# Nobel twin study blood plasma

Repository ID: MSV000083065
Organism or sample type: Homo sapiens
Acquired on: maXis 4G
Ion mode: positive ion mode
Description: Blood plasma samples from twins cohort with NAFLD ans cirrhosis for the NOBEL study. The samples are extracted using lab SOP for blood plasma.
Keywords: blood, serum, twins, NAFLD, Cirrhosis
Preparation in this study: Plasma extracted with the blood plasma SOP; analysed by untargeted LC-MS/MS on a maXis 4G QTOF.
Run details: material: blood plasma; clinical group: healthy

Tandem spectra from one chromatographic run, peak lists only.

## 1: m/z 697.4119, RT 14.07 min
697.4146 391
184.0733 999
124.9988 123

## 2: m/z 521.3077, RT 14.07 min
521.3079 999
519.3671 34
519.3295 34
519.2772 29
461.2961 30
417.3200 31
405.3759 29
310.3189 33
309.2555 31
299.0634 57
282.2749 75
282.0444 60
240.8326 29
223.0589 32
217.1251 38
184.0734 132
183.0596 49
124.9986 37
123.0806 39
122.0967 32
104.1069 28
83.0211 55

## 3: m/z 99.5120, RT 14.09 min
98.0073 72
97.0091 999
93.0049 63
88.0041 444
83.0855 94
78.9983 76
78.9668 41

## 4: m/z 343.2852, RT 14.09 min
343.2806 54
341.1942 47
300.1805 47
287.2345 54
265.2690 84
264.2645 345
264.2236 52
256.2620 46
236.2341 103
236.2106 52
211.0821 52
198.0762 64
187.1528 54
184.0729 999
155.1316 63
146.9687 84
141.0903 49
124.9999 139
111.1166 60
102.0685 57
83.0826 77
80.0259 78

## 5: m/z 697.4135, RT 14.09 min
697.4157 347
184.0732 999
124.9996 110

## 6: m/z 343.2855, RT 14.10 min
341.1538 92
327.1974 49
285.8088 43
285.0721 42
282.9866 44
279.9068 46
265.2748 85
264.2703 265
256.2661 41
236.2012 42
203.1433 40
201.0669 48
193.1206 42
185.1305 50
184.0739 999
166.0601 57
165.0946 41
139.0619 42
137.0607 57
124.9975 65
82.0632 63

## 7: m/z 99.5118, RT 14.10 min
98.0026 200
97.0094 999
89.0012 105
88.0954 45
88.0034 606
84.9435 78
83.9959 80
78.9986 220

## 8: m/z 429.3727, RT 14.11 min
429.3749 999
427.3401 107
427.3007 378
427.2042 216
417.3017 114
373.3029 93
303.2324 173
275.2003 146
205.1225 95
197.0795 145
191.1051 180
189.1276 103
185.0846 96
177.0921 268
169.0831 121
165.0900 439
163.1058 130
159.0826 120
149.0931 153
135.0806 107
121.0643 145
83.0867 155

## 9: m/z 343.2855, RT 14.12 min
301.1390 102
298.9154 112
285.8902 57
284.2977 118
279.8838 69
264.2711 542
260.8889 67
256.2728 82
253.1066 65
225.1030 69
220.8761 92
219.8898 59
217.1254 59
215.8980 86
200.2074 102
197.0847 102
184.0730 999
153.0881 80
149.9266 80
138.1281 88
124.9986 145
87.0998 73

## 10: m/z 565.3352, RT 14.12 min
565.3336 999
563.3524 32
562.3095 28
391.2750 32
359.1723 23
327.3386 68
311.3166 43
310.3082 231
309.3292 27
299.3261 18
287.1438 28
283.2770 40
282.2807 132
281.2967 53
271.1520 25
253.1024 29
227.0889 41
223.0936 23
206.1242 19
184.0707 24
133.9913 18
109.1013 28

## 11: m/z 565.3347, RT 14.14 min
565.3342 999
563.5075 20
563.3550 19
563.2355 14
562.5794 19
440.6871 15
383.6616 16
338.1314 14
336.1056 18
311.3026 54
310.3093 133
309.3258 52
299.3056 23
293.1729 21
292.1574 27
282.2777 157
281.2951 77
281.1061 16
251.0652 15
243.0795 21
139.0366 20
86.0609 15

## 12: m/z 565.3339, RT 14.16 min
565.3350 999
563.3450 35
563.2842 29
547.5544 22
508.2624 16
493.2314 19
447.2685 17
410.6890 15
379.1432 18
327.3390 20
312.3164 20
310.3402 20
310.3056 96
309.3245 32
300.3093 17
299.3033 30
283.2832 32
283.2512 15
282.2789 158
213.1144 29
131.0696 16
127.9349 17

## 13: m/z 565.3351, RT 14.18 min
565.3364 999
563.4090 19
507.4203 24
453.2856 28
447.3406 21
327.3365 30
327.1734 23
315.1496 21
311.2394 26
310.3092 145
309.3332 46
299.3046 34
283.2726 22
282.2786 272
281.2921 23
227.1216 17
181.0843 17
140.0443 23
124.9988 19
123.0409 39
117.0929 20
97.0655 42

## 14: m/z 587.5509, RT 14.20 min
587.5499 999
585.4748 144
527.7617 67
507.2164 73
492.3071 71
453.3996 85
449.2535 65
371.1590 120
341.1570 65
327.1541 65
277.1733 77
268.0948 71
221.1182 63
195.0647 71
163.0704 75
147.1176 73
143.0164 63
138.0678 65
123.0391 81
121.0975 67
111.0562 79
109.0991 67

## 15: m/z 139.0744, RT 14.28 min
139.0754 999
128.9646 46
121.1007 64
116.9805 84
99.0748 38
98.9595 66
98.0703 58

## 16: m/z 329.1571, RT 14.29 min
329.1550 999
267.2462 257
263.8921 772
262.8925 318
245.9003 278
244.8782 232
240.8772 202
239.0886 207
235.9001 207
231.8733 242
222.8618 202
204.8556 187
197.0775 237
193.8712 212
185.1331 247
181.1241 293
177.8563 232
138.0670 187
137.0568 202
124.0911 278
118.9678 464
109.0997 217

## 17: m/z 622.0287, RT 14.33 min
622.0304 999
620.4075 85
619.3989 68
619.3552 43
604.6057 134
602.6072 43
558.0087 56
540.0081 138
413.9773 60
333.0033 54
321.1606 38
282.2783 42
265.2700 87
264.2659 151
248.9202 48
245.9442 48
236.2278 48
229.9309 38
225.9283 48
221.1122 36
195.0253 48
184.0699 49

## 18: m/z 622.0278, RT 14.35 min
622.0271 999
620.4173 52
619.4222 93
619.3843 41
619.2864 40
604.5998 136
595.9873 48
540.0116 42
476.0024 39
455.9772 52
293.1383 45
291.9404 39
269.9461 48
264.2709 163
250.9096 45
235.1298 46
227.9308 39
221.0894 48
207.9238 38
197.0823 55
135.1165 41
123.0151 42

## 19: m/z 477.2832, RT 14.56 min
477.2851 999
475.3473 37
475.2636 31
475.1907 29
463.2241 31
436.2845 40
431.2715 41
429.9704 35
384.9720 31
341.1327 42
307.9318 34
304.1922 28
301.1380 30
211.1026 27
193.0674 37
184.0719 62
139.0689 40
138.9043 27
123.0775 32
123.0425 30
82.9464 31
80.9467 32

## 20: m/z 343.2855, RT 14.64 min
343.2810 62
341.1570 100
325.1264 49
266.2924 62
265.2687 131
264.2703 606
242.1298 50
236.2380 69
189.1096 40
184.0741 999
157.1032 65
137.0534 47
124.9990 95
95.0838 62
91.0385 42
86.0967 133
85.1017 64
82.9411 46
82.0641 68
80.9481 92

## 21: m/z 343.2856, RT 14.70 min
341.1614 49
321.9434 52
265.2766 120
264.2692 372
256.2648 47
236.2366 58
228.8585 40
205.0153 40
185.0809 108
184.0719 999
183.0283 46
124.9980 128
98.9824 44

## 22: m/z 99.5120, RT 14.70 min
98.0059 187
97.0089 999
89.0018 135
88.0039 497
78.9992 58

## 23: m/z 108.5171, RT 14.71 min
107.0128 120
106.9916 50
106.0148 432
103.9517 57
99.9929 76
99.0010 41
98.9601 78
98.0120 322
97.0094 999
91.9454 106
89.0015 260
88.0034 753
87.0007 63
83.9976 70
79.9981 74
79.0008 252
78.0012 67
74.9943 54

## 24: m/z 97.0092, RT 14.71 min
97.0096 999
88.0030 748
78.9970 125

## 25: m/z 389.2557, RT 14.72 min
384.2484 110
380.2511 395
380.1570 112
372.2459 173
352.1768 110
347.3670 107
347.0182 143
305.1560 107
304.9066 122
289.1433 204
286.8913 173
279.1335 122
252.8545 199
243.8892 125
197.0538 107
196.0585 112
196.0404 122
194.1958 117
185.0777 204
184.0734 999
167.0007 199
148.9917 133

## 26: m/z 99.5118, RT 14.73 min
98.0066 198
97.0091 999
89.0015 102
88.0036 656
78.9985 152

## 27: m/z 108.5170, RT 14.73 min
107.0139 85
106.0137 543
105.9554 50
98.0118 501
97.0098 999
96.0099 130
95.9480 44
93.0007 42
88.0034 633
84.9478 48
84.0009 51
82.9970 51
78.9999 91
77.9989 71

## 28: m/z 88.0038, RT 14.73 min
88.0037 999
84.0021 119
80.9391 86
78.9980 419
74.9965 244

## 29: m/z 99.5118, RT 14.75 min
98.0062 261
97.0091 999
89.0019 169
88.0039 751
79.9963 42
78.9986 126

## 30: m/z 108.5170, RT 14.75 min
107.0152 175
106.0146 459
105.0130 77
102.9534 53
98.9607 103
98.0135 999
97.0089 648
96.0339 79
96.0088 375
91.8855 65
89.9486 41
89.0083 92
88.0050 397
87.0033 65
85.0066 53
80.9373 56
78.9981 190

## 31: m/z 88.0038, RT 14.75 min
88.0046 999
86.0054 320
85.0058 375
84.0021 312
79.9958 375
77.9987 320
74.9978 468

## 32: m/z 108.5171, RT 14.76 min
107.0139 136
106.0160 240
105.0373 117
105.0141 225
101.0063 72
100.0115 135
98.0142 637
97.0099 828
96.0095 919
95.0111 75
94.0091 63
89.0027 105
88.0030 348
87.0340 72
87.0048 999
85.0052 66
84.0021 58
83.0019 72
78.9998 168
78.0233 45
77.9977 205
76.9995 60

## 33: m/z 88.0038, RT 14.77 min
88.0057 535
84.9417 404
84.0040 999
82.9962 381
80.9391 369
79.9394 297
79.0184 737

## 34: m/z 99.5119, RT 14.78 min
98.0057 261
97.0308 72
97.0095 999
96.9448 42
96.0083 45
89.0012 121
88.0036 686
87.0036 358
83.9968 73
79.9981 46
78.9982 163
78.0008 57

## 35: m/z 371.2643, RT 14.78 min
371.2641 999
362.7590 84
362.2698 82
322.9126 108
283.2686 57
270.1585 62
265.2690 71
264.2697 106
248.1481 125
243.8325 61
240.0297 105
237.2443 55
198.9677 166
197.9038 61
180.9560 137
163.9515 85
162.9474 184
161.1304 79
140.8901 58
124.0879 183
118.9189 183
81.0688 62

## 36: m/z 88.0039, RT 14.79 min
86.0175 560
77.9992 999
74.9988 560

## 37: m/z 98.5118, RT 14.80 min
97.0090 407
96.0087 632
88.0211 51
88.0038 137
87.0035 999
86.0059 56
78.9984 46
77.9987 155

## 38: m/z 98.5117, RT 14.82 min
97.0096 148
96.0089 730
88.0040 117
87.0033 999
77.9981 138

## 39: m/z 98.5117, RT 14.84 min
97.0095 119
96.0088 656
88.0049 82
87.0039 999
82.9956 87
77.9990 179

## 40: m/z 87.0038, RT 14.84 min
87.0026 999
85.0239 84
77.9963 238

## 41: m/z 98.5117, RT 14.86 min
97.0098 91
96.0089 826
87.0036 999
82.9965 56
77.9987 178

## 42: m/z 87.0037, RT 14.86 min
87.0030 999
85.0075 161
77.9976 149
77.0009 413

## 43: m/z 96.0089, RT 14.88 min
96.0104 229
93.0131 138
87.0027 999
86.0064 691
77.9984 379
77.0022 94

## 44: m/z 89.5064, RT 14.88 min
87.0036 999
77.9985 160

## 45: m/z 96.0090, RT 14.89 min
96.0095 579
94.0140 116
93.0195 121
89.0077 116
87.0033 999
86.0065 714
81.9990 125
81.0308 133
77.0018 229

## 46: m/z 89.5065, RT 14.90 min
87.0038 999
82.9961 42
77.9982 148

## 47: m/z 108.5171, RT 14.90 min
105.0143 78
96.0089 572
95.0113 62
87.0036 999
86.0061 88
82.9957 62
77.9986 205

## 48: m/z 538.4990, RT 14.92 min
507.4953 999
504.5294 213
500.1676 174
498.9952 506
498.4857 293
495.9521 170
493.0820 259
481.7372 204
466.7264 174
461.2357 174
419.8188 191
356.2000 179
336.8147 183
335.1682 213
326.8665 170
302.8138 196
301.8015 276
296.3566 179
248.0477 179
245.7489 289
167.9379 217
79.0536 162

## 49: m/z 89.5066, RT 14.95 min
87.0042 999
86.0053 223
81.9359 96
79.9962 42
79.0185 138
77.9981 225

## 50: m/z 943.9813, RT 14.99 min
943.9897 999
922.0189 74
874.1771 57
874.0697 51
837.4495 54
823.7250 55
800.0222 51
794.1561 66
772.4781 52
755.0533 83
735.5026 57
717.0668 68
561.3557 65
558.0580 54
530.1332 55
444.6523 61
443.8205 49
299.9086 65
215.0075 72
210.9691 88
151.0482 61
132.9592 55
